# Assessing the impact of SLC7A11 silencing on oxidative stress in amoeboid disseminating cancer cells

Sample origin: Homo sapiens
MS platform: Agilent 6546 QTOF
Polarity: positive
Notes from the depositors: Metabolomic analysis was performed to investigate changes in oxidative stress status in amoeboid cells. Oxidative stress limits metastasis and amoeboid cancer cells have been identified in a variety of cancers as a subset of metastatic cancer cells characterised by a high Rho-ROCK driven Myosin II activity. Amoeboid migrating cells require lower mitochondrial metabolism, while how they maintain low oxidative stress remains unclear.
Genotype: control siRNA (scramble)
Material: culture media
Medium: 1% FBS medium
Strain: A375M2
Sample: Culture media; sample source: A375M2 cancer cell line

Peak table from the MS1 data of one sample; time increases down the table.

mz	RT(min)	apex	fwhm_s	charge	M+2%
735.138	13.57	3.2e4	6	1	20
549.007	13.57	3.0e4	8	1	-
239.075	13.57	2.9e4	6	-	-
142.029	13.57	2.4e4	7	-	-
707.140	13.57	2.1e4	6	1	-
266.543	13.57	2.0e4	6	2	-
1069.229	13.57	2.0e4	6	1	36
181.070	13.57	1.8e4	6	-	-
362.086	13.57	1.8e4	5	2	-
345.052	13.57	1.7e4	7	1	-
532.079	13.57	1.6e4	6	1	-
346.084	13.57	1.6e4	6	2	-
251.111	13.57	1.5e4	6	1	-
433.590	13.57	1.5e4	4	-	-
1025.255	13.57	1.3e4	5	1	51
494.133	13.57	1.3e4	5	-	-
753.143	13.57	1.2e4	7	1	-
724.967	13.57	1.2e4	7	-	-
213.135	13.57	1.1e4	6	-	-
359.119	13.57	1.0e4	6	-	-
355.072	13.57	1.0e4	6	-	-
516.102	13.57	1.0e4	5	-	-
1375.327	13.57	9.9e3	6	1	-
1063.214	13.57	9.7e3	4	1	-
510.160	13.57	9.6e3	5	-	-
433.614	13.57	9.4e3	4	-	-
1403.323	13.57	8.9e3	6	1	73
687.202	13.57	8.3e3	15	1	-
214.013	13.57	8.0e3	7	-	-
204.003	13.57	7.8e3	6	-	-
729.127	13.57	7.1e3	5	-	-
555.023	13.57	7.1e3	7	-	-
905.078	13.57	6.6e3	6	-	-
669.193	13.57	6.6e3	4	-	-
679.145	13.57	6.5e3	4	-	-
1425.303	13.57	6.4e3	5	1	75
395.037	13.57	6.3e3	4	-	-
301.063	13.57	5.8e3	4	-	-
143.061	13.57	5.8e3	5	-	-
253.126	13.59	2.7e4	7	1	-
274.556	13.59	1.6e4	5	-	-
186.019	13.59	1.5e4	9	-	-
153.997	13.59	1.2e4	7	-	-
159.088	13.59	8.9e3	5	-	-
103.052	13.59	8.8e3	5	-	-
533.034	13.59	8.6e3	6	-	-
217.060	13.59	7.7e3	7	-	-
291.111	13.59	7.3e3	8	-	-
130.063	13.59	6.8e3	5	-	-
187.026	13.59	6.6e3	4	-	-
163.004	13.59	6.3e3	6	-	-
889.113	13.59	5.8e3	5	-	-
367.126	13.61	2.7e4	5	-	-
419.051	13.61	2.0e4	9	-	-
320.155	13.64	3.1e4	5	1	-
398.125	13.69	3.5e4	6	1	-
336.185	13.69	7.7e3	21	-	-
333.245	13.72	2.2e4	5	-	-
198.182	13.84	1.5e4	4	-	-
226.176	13.84	9.0e3	4	-	-
488.290	13.91	7.0e3	4	-	-
471.212	13.92	3.5e4	11	1	-
471.176	13.94	3.5e4	5	1	-
390.875	14.01	7.4e3	147	-	-
309.122	14.07	6.5e3	22	-	-
709.185	14.11	1.9e4	21	1	-
353.111	14.11	9.4e3	19	-	-
160.040	14.11	9.0e3	26	-	-
447.285	14.22	9.7e3	17	-	-
289.136	14.22	6.8e3	10	-	-
430.309	14.29	6.1e3	4	-	-
424.104	14.32	3.1e4	5	1	-
536.274	14.32	1.8e4	5	-	-
514.292	14.32	1.4e4	5	-	-
589.444	14.36	1.0e4	13	-	-
242.280	14.37	2.0e4	6	1	-
158.958	14.37	1.6e4	132	-	-
608.225	14.47	3.6e4	6	1	-
626.236	14.49	1.7e4	6	-	-
345.081	14.49	1.6e4	5	-	-
664.191	14.49	1.4e4	6	1	-
332.595	14.49	1.0e4	4	-	-
710.189	14.49	7.8e3	11	-	-
336.173	14.49	6.2e3	5	-	-
323.590	14.49	5.9e3	5	-	-
611.427	14.51	7.3e3	31	-	-
523.172	14.59	2.8e4	6	1	-
539.397	14.64	6.1e3	20	-	-
118.919	14.69	2.1e4	155	-	-
212.115	14.69	9.7e3	5	-	-
116.939	14.71	7.8e3	114	-	-
119.083	14.72	7.5e3	4	-	-
320.253	14.74	3.9e4	5	1	-
147.078	14.74	1.5e4	5	-	-
191.104	14.74	7.8e3	4	-	-
382.191	14.74	7.6e3	7	-	-
336.249	14.76	1.8e4	5	-	-
345.082	14.76	6.4e3	7	-	-
102.924	14.82	9.5e3	129	-	-
176.968	14.82	9.2e3	103	-	-
